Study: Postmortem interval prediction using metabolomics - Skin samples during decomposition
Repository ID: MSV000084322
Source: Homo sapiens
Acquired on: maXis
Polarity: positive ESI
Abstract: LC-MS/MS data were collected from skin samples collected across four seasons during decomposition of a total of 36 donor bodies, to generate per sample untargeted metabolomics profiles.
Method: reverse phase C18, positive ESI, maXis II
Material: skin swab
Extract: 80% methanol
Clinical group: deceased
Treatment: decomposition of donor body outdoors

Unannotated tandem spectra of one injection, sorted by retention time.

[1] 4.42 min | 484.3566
<peaks>
140.086 | 7
162.037 | 7
172.133 | 16
173.119 | 8
224.074 | 8
285.056 | 7
294.245 | 14
295.225 | 21
298.248 | 8
310.125 | 10
312.248 | 13
320.233 | 13
338.220 | 9
356.235 | 12
453.181 | 8
464.331 | 9
482.267 | 14
484.361 | 100
</peaks>

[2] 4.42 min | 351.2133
<peaks>
111.055 | 11
151.052 | 14
217.054 | 10
231.201 | 14
250.048 | 9
258.058 | 8
277.191 | 16
293.145 | 12
295.320 | 12
297.156 | 9
313.254 | 9
317.198 | 9
333.166 | 16
335.211 | 10
349.134 | 11
349.166 | 22
349.197 | 25
351.211 | 100
</peaks>

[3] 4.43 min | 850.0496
<peaks>
167.950 | 8
169.085 | 7
227.922 | 6
245.943 | 12
263.134 | 6
325.176 | 6
369.102 | 6
383.164 | 7
507.212 | 6
543.958 | 7
563.887 | 6
807.736 | 6
807.791 | 6
807.998 | 100
808.891 | 6
809.014 | 19
810.985 | 6
850.059 | 30
</peaks>

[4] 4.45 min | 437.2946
<peaks>
107.083 | 8
141.061 | 12
163.068 | 7
174.999 | 8
179.077 | 7
195.095 | 8
216.134 | 9
250.153 | 11
265.151 | 8
286.206 | 9
301.125 | 9
377.230 | 8
401.236 | 9
419.301 | 9
420.242 | 11
435.225 | 8
435.267 | 17
437.298 | 100
</peaks>

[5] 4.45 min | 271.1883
<peaks>
125.065 | 22
148.087 | 22
149.054 | 11
171.104 | 13
180.085 | 17
185.146 | 22
217.191 | 21
229.073 | 27
237.120 | 13
252.158 | 16
254.213 | 29
255.063 | 17
256.087 | 17
259.084 | 16
271.187 | 100
</peaks>

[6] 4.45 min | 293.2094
<peaks>
99.081 | 79
105.031 | 100
119.125 | 77
137.087 | 68
143.070 | 92
187.102 | 76
188.112 | 75
189.110 | 84
189.136 | 67
200.151 | 71
205.116 | 80
217.183 | 65
233.086 | 75
245.969 | 72
247.091 | 67
275.204 | 68
277.162 | 65
277.215 | 97
</peaks>

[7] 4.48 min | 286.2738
<peaks>
81.070 | 15
97.073 | 15
129.050 | 6
132.102 | 9
142.130 | 10
155.187 | 9
158.074 | 9
163.078 | 8
165.115 | 8
186.158 | 9
199.168 | 13
219.063 | 9
235.219 | 10
255.135 | 8
266.270 | 6
267.161 | 8
269.210 | 21
286.273 | 100
</peaks>

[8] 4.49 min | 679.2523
<peaks>
278.948 | 4
337.038 | 6
337.103 | 65
338.055 | 4
338.105 | 14
339.107 | 4
351.192 | 9
352.214 | 5
353.196 | 4
353.233 | 7
361.127 | 4
365.137 | 100
366.136 | 28
367.125 | 5
367.196 | 4
369.160 | 4
387.216 | 4
441.137 | 4
</peaks>

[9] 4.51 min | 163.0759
<peaks>
105.035 | 18
135.086 | 5
163.073 | 100
</peaks>

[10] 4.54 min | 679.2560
<peaks>
337.009 | 3
337.100 | 42
338.101 | 8
338.130 | 3
349.194 | 5
351.215 | 4
353.217 | 7
354.227 | 3
363.982 | 3
365.037 | 2
365.137 | 100
366.033 | 3
366.135 | 16
367.137 | 4
367.173 | 6
367.212 | 3
641.002 | 3
676.372 | 3
</peaks>

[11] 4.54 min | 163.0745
<peaks>
105.031 | 75
163.074 | 100
</peaks>

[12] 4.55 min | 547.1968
<peaks>
115.962 | 6
126.101 | 5
186.093 | 6
219.091 | 5
233.068 | 6
254.142 | 6
281.139 | 5
337.102 | 100
337.165 | 6
338.086 | 10
338.111 | 18
404.218 | 6
487.244 | 6
488.215 | 5
526.344 | 6
545.236 | 8
545.278 | 11
545.333 | 6
</peaks>

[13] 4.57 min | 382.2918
<peaks>
137.110 | 10
165.172 | 11
177.121 | 15
183.102 | 14
192.146 | 15
196.169 | 32
198.147 | 11
214.110 | 10
226.102 | 20
226.127 | 29
226.151 | 21
274.171 | 11
289.118 | 12
335.206 | 12
337.138 | 11
347.173 | 13
380.272 | 11
382.290 | 100
</peaks>

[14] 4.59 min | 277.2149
<peaks>
95.088 | 16
135.118 | 11
137.088 | 11
138.090 | 9
161.138 | 12
168.149 | 9
177.133 | 11
184.165 | 12
194.042 | 12
206.094 | 15
217.206 | 9
229.981 | 11
230.137 | 12
232.167 | 9
260.199 | 10
263.176 | 14
275.167 | 12
277.212 | 100
</peaks>

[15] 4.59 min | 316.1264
<peaks>
105.013 | 4
105.037 | 12
149.009 | 3
149.060 | 100
150.061 | 17
151.065 | 11
161.093 | 3
177.160 | 2
251.200 | 4
256.216 | 3
275.054 | 3
279.189 | 7
280.185 | 3
281.211 | 4
297.208 | 7
298.211 | 6
299.220 | 3
309.905 | 3
</peaks>

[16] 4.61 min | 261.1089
<peaks>
95.091 | 44
109.084 | 17
109.096 | 13
141.121 | 10
165.166 | 19
166.121 | 11
183.085 | 13
183.130 | 19
183.164 | 100
189.137 | 17
189.163 | 11
207.156 | 12
215.038 | 14
235.094 | 9
243.142 | 9
243.186 | 13
258.915 | 8
258.977 | 5
</peaks>

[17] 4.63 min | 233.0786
<peaks>
105.031 | 5
183.086 | 3
185.039 | 4
207.262 | 1
215.015 | 5
215.171 | 5
233.077 | 100
</peaks>

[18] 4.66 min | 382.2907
<peaks>
95.082 | 22
102.055 | 17
130.054 | 66
183.103 | 17
184.130 | 18
201.168 | 16
210.184 | 100
217.194 | 17
220.137 | 24
224.165 | 18
233.186 | 20
236.204 | 21
237.174 | 16
239.094 | 16
302.223 | 17
320.231 | 27
365.163 | 19
380.304 | 25
</peaks>

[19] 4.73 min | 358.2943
<peaks>
113.086 | 14
123.081 | 14
163.078 | 100
164.083 | 32
169.090 | 24
187.140 | 12
189.114 | 17
222.115 | 14
225.085 | 14
225.111 | 13
265.164 | 14
271.043 | 16
321.173 | 18
322.214 | 12
323.220 | 13
326.231 | 14
356.299 | 18
358.292 | 67
</peaks>

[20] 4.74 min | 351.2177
<peaks>
137.054 | 36
137.085 | 36
163.067 | 31
165.092 | 66
199.090 | 23
213.115 | 34
235.140 | 33
254.178 | 46
267.057 | 29
267.200 | 30
293.247 | 52
331.194 | 26
333.175 | 52
334.163 | 30
334.211 | 71
349.144 | 41
349.195 | 100
349.287 | 47
</peaks>

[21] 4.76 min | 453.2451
<peaks>
111.077 | 17
123.077 | 19
123.121 | 20
139.078 | 20
152.109 | 24
158.095 | 18
191.025 | 20
209.123 | 18
211.121 | 23
217.107 | 24
228.140 | 20
279.161 | 16
281.201 | 27
294.214 | 19
306.188 | 17
356.028 | 26
451.328 | 17
453.245 | 100
</peaks>

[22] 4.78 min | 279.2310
<peaks>
93.076 | 35
95.088 | 100
96.084 | 32
107.062 | 32
119.089 | 28
120.095 | 36
131.067 | 27
135.119 | 27
137.137 | 27
151.116 | 28
173.104 | 29
178.133 | 27
191.140 | 27
195.137 | 42
204.089 | 29
233.125 | 27
243.203 | 63
262.234 | 34
</peaks>

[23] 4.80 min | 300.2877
<peaks>
109.098 | 9
139.111 | 7
169.118 | 6
189.161 | 6
199.028 | 6
223.167 | 6
239.195 | 5
247.211 | 7
258.251 | 6
259.260 | 10
262.077 | 5
263.192 | 6
265.217 | 10
280.193 | 8
280.238 | 14
281.229 | 14
298.234 | 6
300.284 | 100
</peaks>

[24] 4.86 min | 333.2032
<peaks>
105.034 | 10
112.079 | 7
149.059 | 67
150.046 | 6
166.053 | 6
177.135 | 10
205.056 | 8
213.095 | 6
241.160 | 8
262.187 | 9
279.232 | 25
280.233 | 18
285.064 | 7
296.204 | 8
296.236 | 7
297.238 | 12
315.243 | 7
333.201 | 100
</peaks>

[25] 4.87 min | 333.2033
<peaks>
95.091 | 5
105.036 | 10
109.108 | 10
120.082 | 6
149.060 | 45
150.063 | 17
151.088 | 5
154.137 | 7
245.083 | 5
255.099 | 5
257.127 | 5
263.212 | 5
275.171 | 5
280.202 | 7
280.232 | 7
294.217 | 5
297.239 | 8
333.202 | 100
</peaks>

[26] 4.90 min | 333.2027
<peaks>
121.104 | 14
127.119 | 17
135.121 | 24
137.100 | 17
141.134 | 24
149.055 | 50
150.065 | 25
152.121 | 15
173.116 | 32
181.154 | 15
233.230 | 20
261.215 | 19
279.230 | 95
280.229 | 16
297.244 | 26
314.249 | 12
315.249 | 16
333.202 | 100
</peaks>

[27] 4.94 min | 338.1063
<peaks>
121.100 | 6
149.135 | 5
155.100 | 7
177.051 | 5
193.043 | 5
196.132 | 6
212.158 | 5
257.247 | 7
274.122 | 6
277.069 | 5
277.166 | 5
296.256 | 6
303.225 | 5
313.215 | 4
315.166 | 5
319.219 | 6
336.224 | 9
338.102 | 100
</peaks>

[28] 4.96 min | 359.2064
<peaks>
97.105 | 14
98.105 | 19
99.070 | 19
105.035 | 26
125.095 | 17
139.062 | 13
153.086 | 13
163.034 | 15
163.075 | 100
181.129 | 15
184.136 | 14
189.111 | 21
303.222 | 14
341.150 | 20
343.135 | 16
343.198 | 15
344.158 | 14
357.248 | 13
</peaks>

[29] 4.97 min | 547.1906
<peaks>
130.092 | 9
168.807 | 12
175.015 | 8
183.102 | 8
211.142 | 10
233.079 | 15
263.109 | 8
275.123 | 9
304.245 | 9
307.143 | 9
335.214 | 17
337.036 | 9
337.105 | 100
338.100 | 12
355.972 | 9
529.352 | 10
531.339 | 9
545.336 | 9
</peaks>

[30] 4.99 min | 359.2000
<peaks>
105.004 | 14
137.094 | 12
163.073 | 100
185.056 | 15
187.149 | 14
189.115 | 18
197.119 | 12
263.232 | 14
267.200 | 11
297.249 | 12
303.225 | 12
304.997 | 13
313.201 | 22
339.175 | 12
339.219 | 21
341.168 | 16
341.198 | 34
357.277 | 22
</peaks>

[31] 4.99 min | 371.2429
<peaks>
93.074 | 64
95.090 | 60
102.052 | 50
109.067 | 51
109.096 | 57
141.093 | 59
145.069 | 50
183.171 | 100
193.078 | 51
203.113 | 57
214.177 | 66
221.192 | 57
250.145 | 57
263.231 | 57
275.086 | 55
277.216 | 85
299.173 | 50
353.259 | 69
</peaks>

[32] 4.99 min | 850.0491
<peaks>
218.134 | 9
233.195 | 9
236.957 | 10
299.906 | 10
319.889 | 9
320.940 | 10
339.936 | 11
347.073 | 9
393.243 | 8
507.354 | 9
523.972 | 10
537.220 | 10
543.947 | 12
675.982 | 11
807.991 | 100
808.956 | 15
809.013 | 14
850.049 | 34
</peaks>

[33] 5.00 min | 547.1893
<peaks>
91.055 | 9
122.053 | 8
165.132 | 9
197.132 | 9
217.103 | 9
217.778 | 8
233.077 | 20
268.139 | 9
279.147 | 10
293.188 | 11
335.218 | 10
337.058 | 11
337.103 | 100
338.107 | 19
385.209 | 8
435.278 | 9
545.259 | 12
545.355 | 18
</peaks>

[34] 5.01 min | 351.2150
<peaks>
100.073 | 69
133.103 | 74
151.088 | 40
159.097 | 40
195.102 | 35
211.136 | 40
229.041 | 39
273.184 | 40
283.180 | 44
289.192 | 43
317.084 | 40
333.198 | 56
334.202 | 46
335.226 | 36
336.215 | 62
349.199 | 100
349.245 | 40
349.290 | 45
</peaks>

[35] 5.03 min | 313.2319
<peaks>
99.080 | 10
105.032 | 21
121.070 | 18
139.115 | 11
141.126 | 11
149.029 | 23
149.056 | 100
169.102 | 11
179.180 | 12
185.117 | 16
189.113 | 14
195.137 | 18
277.211 | 33
279.226 | 12
293.211 | 13
295.200 | 11
296.226 | 11
311.225 | 13
</peaks>

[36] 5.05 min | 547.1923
<peaks>
217.137 | 10
267.114 | 11
280.231 | 9
289.062 | 10
297.209 | 9
331.196 | 10
333.300 | 10
335.210 | 27
336.286 | 9
337.106 | 100
338.106 | 15
369.234 | 21
387.227 | 16
387.238 | 16
437.781 | 11
529.272 | 11
545.301 | 19
545.353 | 13
</peaks>

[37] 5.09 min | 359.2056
<peaks>
95.088 | 19
105.032 | 17
163.072 | 100
167.067 | 14
185.115 | 24
187.079 | 15
195.050 | 16
233.021 | 20
257.990 | 16
261.140 | 21
277.230 | 21
287.206 | 17
323.220 | 21
340.210 | 19
341.170 | 16
341.221 | 17
341.238 | 23
357.194 | 16
</peaks>

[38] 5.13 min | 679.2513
<peaks>
335.215 | 11
336.221 | 3
337.101 | 44
338.057 | 3
338.108 | 3
352.167 | 4
365.049 | 3
365.135 | 100
365.203 | 5
365.278 | 3
366.130 | 22
367.117 | 4
367.148 | 3
367.204 | 7
368.202 | 4
369.214 | 3
371.209 | 5
639.979 | 3
</peaks>

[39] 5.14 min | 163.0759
<peaks>
93.067 | 30
104.998 | 14
105.012 | 15
105.031 | 52
106.042 | 10
108.085 | 14
163.072 | 100
</peaks>

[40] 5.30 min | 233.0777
<peaks>
95.091 | 9
105.032 | 7
135.105 | 6
149.107 | 2
151.144 | 5
173.135 | 8
200.045 | 6
202.047 | 6
215.103 | 7
218.067 | 3
233.074 | 100
</peaks>

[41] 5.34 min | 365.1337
<peaks>
120.079 | 2
121.051 | 2
165.068 | 3
169.141 | 2
173.137 | 2
231.157 | 2
243.101 | 4
247.088 | 3
248.138 | 2
253.152 | 2
271.043 | 3
320.226 | 3
335.255 | 2
346.242 | 2
363.199 | 3
363.236 | 2
363.308 | 2
365.137 | 100
</peaks>

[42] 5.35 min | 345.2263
<peaks>
91.055 | 13
105.032 | 15
125.089 | 23
163.078 | 100
164.076 | 23
176.133 | 12
187.103 | 17
189.110 | 43
195.176 | 13
201.114 | 33
209.105 | 13
243.147 | 13
247.104 | 13
269.101 | 14
269.207 | 17
285.107 | 16
293.215 | 15
325.233 | 25
</peaks>

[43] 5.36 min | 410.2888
<peaks>
84.041 | 9
95.085 | 8
102.053 | 10
111.083 | 9
130.050 | 53
148.061 | 100
149.063 | 10
151.152 | 12
161.138 | 11
163.147 | 10
187.129 | 8
237.108 | 8
245.209 | 16
245.231 | 27
263.238 | 30
364.274 | 22
392.259 | 15
410.283 | 72
</peaks>

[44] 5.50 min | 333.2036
<peaks>
95.079 | 5
99.042 | 3
99.063 | 5
105.034 | 6
109.066 | 3
111.059 | 3
112.987 | 3
149.059 | 52
154.130 | 3
223.057 | 3
249.219 | 3
277.258 | 5
281.265 | 3
292.104 | 3
295.213 | 3
331.184 | 5
331.217 | 3
333.202 | 100
</peaks>

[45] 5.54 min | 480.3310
<peaks>
99.036 | 44
152.045 | 57
167.064 | 70
172.122 | 42
187.044 | 48
247.143 | 50
290.217 | 76
300.288 | 55
309.157 | 46
317.173 | 55
351.253 | 41
353.214 | 43
368.253 | 48
393.180 | 43
443.324 | 40
461.212 | 60
478.303 | 58
478.330 | 100
</peaks>

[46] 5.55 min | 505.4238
<peaks>
121.099 | 3
204.157 | 3
231.203 | 3
233.073 | 6
237.171 | 3
265.212 | 7
273.213 | 3
279.233 | 3
293.204 | 3
357.232 | 3
361.327 | 4
362.312 | 3
377.337 | 4
469.385 | 4
487.354 | 5
487.422 | 4
503.322 | 6
505.419 | 100
</peaks>

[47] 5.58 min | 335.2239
<peaks>
105.030 | 31
125.095 | 21
125.130 | 31
169.090 | 21
188.162 | 20
195.085 | 27
221.188 | 23
225.083 | 37
245.060 | 19
247.081 | 33
277.095 | 19
281.246 | 34
285.068 | 33
299.260 | 100
300.249 | 24
327.231 | 24
333.203 | 37
335.223 | 99
</peaks>

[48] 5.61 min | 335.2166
<peaks>
95.076 | 8
115.065 | 8
139.134 | 12
149.057 | 9
150.056 | 7
179.171 | 9
189.034 | 10
231.086 | 8
239.141 | 9
273.158 | 9
299.222 | 6
299.257 | 11
318.150 | 12
319.214 | 10
333.122 | 7
333.179 | 36
333.204 | 49
335.219 | 100
</peaks>

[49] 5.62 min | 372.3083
<peaks>
85.028 | 26
105.033 | 24
107.082 | 32
109.101 | 32
127.022 | 23
144.099 | 26
148.114 | 33
149.055 | 35
211.202 | 25
293.205 | 100
294.210 | 27
295.172 | 23
295.234 | 37
313.230 | 26
315.136 | 37
333.201 | 42
355.243 | 23
370.248 | 24
</peaks>

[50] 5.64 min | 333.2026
<peaks>
95.087 | 3
105.032 | 3
109.103 | 8
149.060 | 28
150.056 | 3
150.069 | 4
157.109 | 3
173.122 | 3
174.121 | 3
209.084 | 3
215.048 | 3
233.063 | 5
247.083 | 3
259.102 | 3
279.232 | 8
294.224 | 3
317.202 | 3
333.202 | 100
</peaks>

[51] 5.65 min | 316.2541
<peaks>
95.085 | 7
105.039 | 7
109.103 | 11
121.092 | 8
139.111 | 7
141.127 | 43
149.060 | 90
150.066 | 12
173.112 | 12
175.096 | 20
176.103 | 7
233.220 | 7
261.204 | 9
279.187 | 7
279.229 | 100
280.233 | 15
297.235 | 25
298.241 | 6
</peaks>

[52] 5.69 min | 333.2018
<peaks>
93.072 | 2
95.080 | 2
105.035 | 3
149.026 | 3
149.060 | 22
150.057 | 5
151.100 | 3
151.153 | 2
197.015 | 2
210.136 | 2
215.033 | 2
216.148 | 2
237.215 | 2
267.051 | 2
279.197 | 2
315.118 | 5
316.256 | 2
333.201 | 100
</peaks>

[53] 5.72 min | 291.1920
<peaks>
99.047 | 2
149.101 | 1
155.106 | 2
164.155 | 2
177.096 | 2
177.125 | 1
191.099 | 1
195.114 | 2
231.048 | 1
238.226 | 2
246.069 | 1
246.161 | 2
256.210 | 1
257.168 | 2
275.174 | 1
275.219 | 2
283.948 | 2
291.190 | 100
</peaks>

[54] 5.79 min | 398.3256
<peaks>
85.026 | 5
90.057 | 4
113.095 | 3
181.164 | 3
223.067 | 3
234.099 | 3
237.208 | 5
245.237 | 3
255.154 | 4
273.211 | 3
333.189 | 3
337.113 | 6
339.260 | 3
340.238 | 3
369.202 | 3
380.312 | 3
396.276 | 7
398.328 | 100
</peaks>

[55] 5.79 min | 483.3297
<peaks>
194.151 | 13
212.164 | 13
293.218 | 16
295.232 | 12
296.225 | 18
326.262 | 19
327.276 | 19
342.222 | 16
349.860 | 16
353.183 | 14
356.243 | 20
401.297 | 13
429.305 | 15
430.300 | 12
447.315 | 26
465.326 | 100
466.331 | 25
481.309 | 13
</peaks>

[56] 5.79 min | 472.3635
<peaks>
95.030 | 8
109.085 | 9
125.127 | 8
160.125 | 8
183.110 | 10
194.108 | 8
201.128 | 10
235.070 | 10
236.149 | 71
237.143 | 10
238.156 | 13
295.229 | 11
424.354 | 11
428.275 | 9
454.357 | 22
455.255 | 10
455.360 | 8
472.368 | 100
</peaks>

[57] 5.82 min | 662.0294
<peaks>
86.097 | 29
173.116 | 16
211.106 | 20
239.150 | 16
318.221 | 17
331.190 | 22
333.201 | 26
337.108 | 33
345.181 | 72
351.250 | 20
353.231 | 18
365.132 | 33
366.134 | 18
395.294 | 18
501.299 | 15
659.423 | 21
660.408 | 16
662.026 | 100
</peaks>

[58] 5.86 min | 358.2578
<peaks>
102.056 | 13
125.089 | 15
130.052 | 100
148.057 | 40
163.076 | 64
172.961 | 13
181.077 | 17
215.154 | 16
238.128 | 13
246.231 | 21
253.104 | 15
297.188 | 18
299.258 | 12
329.170 | 13
339.170 | 16
343.125 | 18
356.288 | 22
358.253 | 56
</peaks>

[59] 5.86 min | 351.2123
<peaks>
96.016 | 24
136.044 | 19
151.109 | 21
167.069 | 21
169.118 | 20
177.072 | 21
191.147 | 18
195.098 | 21
208.995 | 20
209.111 | 19
231.138 | 17
275.193 | 28
293.171 | 15
315.214 | 18
316.215 | 16
332.163 | 17
349.278 | 16
351.216 | 100
</peaks>

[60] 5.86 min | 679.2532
<peaks>
211.151 | 3
250.112 | 5
291.200 | 5
335.224 | 6
337.105 | 63
337.227 | 11
338.106 | 11
351.182 | 6
351.208 | 7
352.228 | 4
364.237 | 5
365.045 | 3
365.132 | 100
366.141 | 18
380.219 | 4
382.266 | 4
415.252 | 4
677.362 | 7
</peaks>

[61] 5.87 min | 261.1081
<peaks>
95.090 | 6
135.074 | 5
160.999 | 6
163.157 | 5
165.130 | 8
174.136 | 7
179.042 | 5
183.160 | 6
183.175 | 5
207.174 | 5
242.188 | 6
243.156 | 5
243.199 | 3
244.208 | 5
245.049 | 5
261.107 | 100
</peaks>

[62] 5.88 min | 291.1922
<peaks>
93.057 | 2
93.076 | 2
95.090 | 3
139.080 | 2
161.083 | 2
205.087 | 2
207.133 | 2
233.157 | 2
235.131 | 2
243.217 | 2
245.080 | 2
245.108 | 4
246.102 | 2
247.094 | 2
275.170 | 2
275.207 | 3
285.137 | 2
291.191 | 100
</peaks>

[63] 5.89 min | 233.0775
<peaks>
85.060 | 94
126.055 | 76
142.989 | 79
160.126 | 100
181.967 | 58
197.108 | 61
</peaks>

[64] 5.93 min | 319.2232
<peaks>
105.034 | 3
149.065 | 3
193.073 | 2
200.148 | 2
221.230 | 1
237.224 | 2
273.199 | 1
275.092 | 2
287.817 | 1
299.179 | 3
301.207 | 15
301.845 | 1
302.229 | 2
303.217 | 2
317.068 | 1
317.207 | 5
319.222 | 100
</peaks>

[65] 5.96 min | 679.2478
<peaks>
333.207 | 8
334.208 | 3
335.192 | 4
335.218 | 8
337.104 | 100
338.053 | 2
338.107 | 21
339.109 | 3
365.135 | 61
366.140 | 16
367.145 | 4
</peaks>

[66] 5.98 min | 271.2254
<peaks>
96.087 | 23
100.043 | 13
137.121 | 11
150.135 | 13
151.154 | 9
153.093 | 12
153.134 | 20
163.149 | 16
206.198 | 9
217.059 | 11
217.198 | 12
225.224 | 24
235.193 | 21
252.199 | 27
252.236 | 11
253.200 | 14
255.230 | 13
271.223 | 100
</peaks>

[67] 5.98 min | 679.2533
<peaks>
171.113 | 2
264.144 | 3
281.135 | 4
317.195 | 4
333.181 | 2
333.211 | 3
334.190 | 3
335.220 | 19
337.106 | 100
338.107 | 20
339.105 | 4
351.177 | 4
363.221 | 8
364.223 | 3
365.136 | 95
366.138 | 18
367.143 | 4
677.402 | 3
</peaks>

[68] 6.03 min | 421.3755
<peaks>
125.097 | 9
139.122 | 18
140.115 | 11
151.111 | 8
170.915 | 9
177.166 | 8
180.992 | 9
233.078 | 9
253.086 | 9
298.181 | 8
337.229 | 11
351.183 | 11
355.230 | 8
373.239 | 9
401.248 | 10
419.257 | 12
419.356 | 12
421.379 | 100
</peaks>

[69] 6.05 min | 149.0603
<peaks>
105.031 | 30
149.061 | 100
</peaks>

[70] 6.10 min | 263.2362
<peaks>
119.089 | 72
123.111 | 47
135.118 | 47
163.157 | 91
179.175 | 33
203.147 | 53
203.175 | 73
219.219 | 100
221.193 | 74
245.236 | 99
</peaks>

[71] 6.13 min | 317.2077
<peaks>
97.106 | 3
105.028 | 3
106.040 | 3
126.955 | 2
129.092 | 2
139.060 | 2
149.062 | 19
150.032 | 3
150.064 | 2
151.074 | 5
168.144 | 2
187.085 | 3
201.150 | 2
245.223 | 2
260.210 | 2
263.219 | 3
297.240 | 2
317.206 | 100
</peaks>

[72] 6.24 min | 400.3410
<peaks>
84.942 | 9
85.028 | 9
100.022 | 8
118.053 | 8
123.047 | 10
133.092 | 8
148.086 | 10
157.101 | 9
158.108 | 10
163.069 | 11
213.159 | 9
261.120 | 9
287.184 | 8
353.306 | 9
374.258 | 9
380.293 | 9
397.216 | 8
400.337 | 100
</peaks>

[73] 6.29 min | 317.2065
<peaks>
89.065 | 12
97.071 | 13
105.039 | 14
106.035 | 12
125.129 | 15
149.058 | 100
150.064 | 60
151.105 | 25
159.095 | 14
160.114 | 11
197.041 | 12
204.105 | 12
245.210 | 12
253.260 | 11
263.208 | 13
280.182 | 11
281.253 | 12
317.206 | 95
</peaks>

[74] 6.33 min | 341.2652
<peaks>
95.090 | 3
105.034 | 5
127.109 | 3
163.032 | 3
163.079 | 16
175.152 | 3
181.159 | 2
185.107 | 3
209.146 | 2
263.232 | 3
264.229 | 3
304.193 | 3
322.253 | 3
339.093 | 3
339.118 | 3
339.230 | 3
339.249 | 3
341.265 | 100
</peaks>
